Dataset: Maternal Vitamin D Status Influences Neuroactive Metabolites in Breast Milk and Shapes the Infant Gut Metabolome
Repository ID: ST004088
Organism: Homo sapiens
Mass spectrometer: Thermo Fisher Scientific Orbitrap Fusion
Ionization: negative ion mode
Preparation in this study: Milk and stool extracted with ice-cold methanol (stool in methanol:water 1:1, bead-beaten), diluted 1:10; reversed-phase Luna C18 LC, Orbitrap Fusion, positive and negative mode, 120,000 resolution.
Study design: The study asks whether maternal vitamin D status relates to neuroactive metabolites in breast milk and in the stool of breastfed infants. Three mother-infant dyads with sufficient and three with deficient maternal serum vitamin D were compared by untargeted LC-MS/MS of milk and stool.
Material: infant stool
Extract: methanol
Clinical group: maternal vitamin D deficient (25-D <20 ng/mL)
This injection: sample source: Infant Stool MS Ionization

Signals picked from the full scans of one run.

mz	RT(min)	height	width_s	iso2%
376.086	2.89	4.2e4	19	-
362.013	2.89	2.4e4	19	-
244.083	2.89	2.1e4	13	-
406.029	2.89	1.8e4	18	-
406.066	2.90	2.2e4	16	-
308.035	2.90	1.7e4	5	-
119.035	2.91	5.6e4	4	-
105.019	2.91	4.9e4	2	-
405.020	2.91	2.1e4	16	-
144.067	2.92	4.2e4	4	-
306.084	2.94	9.9e4	16	-
442.120	2.94	8.0e4	13	-
488.162	2.94	4.1e4	17	-
392.060	2.94	2.3e4	19	-
117.929	2.94	6.4e4	2	-
129.056	2.94	5.5e4	6	-
101.024	2.94	2.0e4	27	-
145.051	2.95	3.8e4	8	-
163.061	2.96	8.6e4	8	-
105.019	2.97	5.8e4	7	-
495.032	2.98	2.3e4	11	-
406.075	2.99	3.2e4	13	-
199.969	2.99	1.9e4	8	-
451.005	2.99	1.6e4	11	-
308.090	3.00	3.8e4	5	-
261.978	3.01	5.0e4	22	-
121.029	3.02	3.2e4	12	-
118.998	3.03	3.3e4	5	-
202.072	3.05	1.5e4	6	-
344.075	3.05	9.5e4	7	35
396.987	3.05	6.3e4	6	31
105.019	3.05	4.3e4	3	-
199.038	3.05	2.6e4	8	-
215.033	3.06	9.6e4	6	31
523.144	3.06	9.5e4	7	31
256.059	3.06	5.8e4	6	35
145.051	3.06	3.7e4	2	-
199.805	3.06	2.3e4	4	-
361.090	3.06	2.0e4	5	-
287.926	3.06	1.9e4	5	-
